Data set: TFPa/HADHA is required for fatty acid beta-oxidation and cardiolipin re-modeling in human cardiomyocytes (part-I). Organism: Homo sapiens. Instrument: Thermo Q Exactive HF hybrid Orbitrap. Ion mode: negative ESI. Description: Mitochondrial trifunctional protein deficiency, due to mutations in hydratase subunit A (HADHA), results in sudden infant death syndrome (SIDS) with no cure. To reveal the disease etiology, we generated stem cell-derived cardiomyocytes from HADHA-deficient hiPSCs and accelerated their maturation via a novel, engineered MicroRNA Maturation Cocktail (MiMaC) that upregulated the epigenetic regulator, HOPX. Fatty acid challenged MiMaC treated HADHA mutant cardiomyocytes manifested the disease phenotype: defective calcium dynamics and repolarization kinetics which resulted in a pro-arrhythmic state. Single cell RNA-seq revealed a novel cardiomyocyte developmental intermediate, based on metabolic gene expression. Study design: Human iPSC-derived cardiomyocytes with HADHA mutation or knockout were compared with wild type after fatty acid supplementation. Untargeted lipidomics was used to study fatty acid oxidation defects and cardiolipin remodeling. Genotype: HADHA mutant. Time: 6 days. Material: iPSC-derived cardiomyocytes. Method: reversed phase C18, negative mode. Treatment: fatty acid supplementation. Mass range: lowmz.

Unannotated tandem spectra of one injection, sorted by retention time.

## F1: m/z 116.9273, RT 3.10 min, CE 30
```
[99.9246] 220
[116.9273] 999
```

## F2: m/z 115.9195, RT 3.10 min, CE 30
```
[89.0135] 299
[89.0191] 40
[99.9245] 186
[115.9196] 999
```

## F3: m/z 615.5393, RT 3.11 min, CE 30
```
[283.2642] 999
```

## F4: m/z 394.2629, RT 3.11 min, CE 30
```
[78.8771] 802
[100.9693] 999
[145.9429] 955
[180.9460] 884
[263.0460] 926
[268.8283] 825
```

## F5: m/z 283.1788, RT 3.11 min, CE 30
```
[283.1712] 6
[283.1883] 7
[283.2642] 999
[283.3373] 7
```

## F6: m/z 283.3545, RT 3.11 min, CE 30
```
[70.8140] 999
```

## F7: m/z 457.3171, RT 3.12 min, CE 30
```
[91.9577] 782
[246.7322] 847
[304.2481] 999
[429.0911] 906
```

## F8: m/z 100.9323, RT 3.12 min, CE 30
```
[99.9246] 551
[100.9324] 999
```

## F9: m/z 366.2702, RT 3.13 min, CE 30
```
[283.2644] 123
[284.2678] 999
[366.2704] 249
```

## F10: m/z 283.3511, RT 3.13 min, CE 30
```
[70.8142] 999
```

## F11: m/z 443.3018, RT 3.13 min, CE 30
```
[75.7635] 121
[78.2936] 134
[83.5556] 111
[110.1989] 120
[129.1339] 117
[214.2606] 999
```

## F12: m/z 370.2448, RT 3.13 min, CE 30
```
[84.9547] 146
[201.7668] 143
[238.0737] 160
[283.2637] 999
```

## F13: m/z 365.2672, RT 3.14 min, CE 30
```
[283.2643] 999
[365.2670] 273
```

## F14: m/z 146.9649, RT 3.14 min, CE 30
```
[115.1265] 793
[119.0502] 862
[130.1124] 999
```

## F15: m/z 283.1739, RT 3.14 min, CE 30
```
[70.8143] 999
```

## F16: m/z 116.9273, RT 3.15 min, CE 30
```
[90.0085] 9
[99.9246] 203
[116.9272] 999
```

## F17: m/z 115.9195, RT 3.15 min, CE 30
```
[89.0133] 369
[99.9248] 307
[115.9195] 999
```

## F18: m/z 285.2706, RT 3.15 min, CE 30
```
[71.3157] 11
[202.9860] 13
[285.2706] 999
```

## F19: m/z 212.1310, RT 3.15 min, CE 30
```
[92.0494] 270
[136.0426] 232
[141.0005] 318
[146.0966] 457
[148.1122] 999
[156.0114] 218
```

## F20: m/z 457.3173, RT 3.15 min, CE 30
```
[101.0760] 134
[213.7515] 999
[294.1401] 132
[341.1694] 124
```

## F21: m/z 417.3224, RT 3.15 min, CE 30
```
[74.5575] 479
[218.7070] 999
[218.7471] 505
```

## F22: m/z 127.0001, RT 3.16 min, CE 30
```
[114.1398] 999
```

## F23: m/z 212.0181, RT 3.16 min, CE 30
```
[92.0493] 282
[134.0268] 58
[136.0426] 202
[141.0004] 297
[146.0964] 432
[148.1122] 999
[156.0114] 210
```

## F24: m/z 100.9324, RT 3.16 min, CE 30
```
[99.9246] 698
[100.9324] 999
```

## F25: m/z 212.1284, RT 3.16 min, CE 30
```
[92.0494] 275
[134.0270] 56
[136.0426] 211
[141.0005] 291
[146.0965] 428
[148.1122] 999
[156.0114] 196
```

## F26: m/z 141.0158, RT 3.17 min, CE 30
```
[114.0082] 577
[128.5076] 645
[141.0197] 999
```

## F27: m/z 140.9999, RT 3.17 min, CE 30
```
[70.6850] 844
[126.7407] 900
[138.5479] 999
```

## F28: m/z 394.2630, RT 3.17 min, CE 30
```
[81.9401] 928
[144.8755] 857
[170.2057] 884
[203.1282] 819
[220.1855] 979
[259.3106] 999
```

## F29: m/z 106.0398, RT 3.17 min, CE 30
```
[80.6787] 24
[102.6068] 24
[106.0399] 999
```

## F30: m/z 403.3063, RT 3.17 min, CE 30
```
[116.9709] 902
[124.8578] 538
[219.2720] 999
[228.8864] 596
[341.7032] 735
[356.7621] 547
[370.3335] 564
```
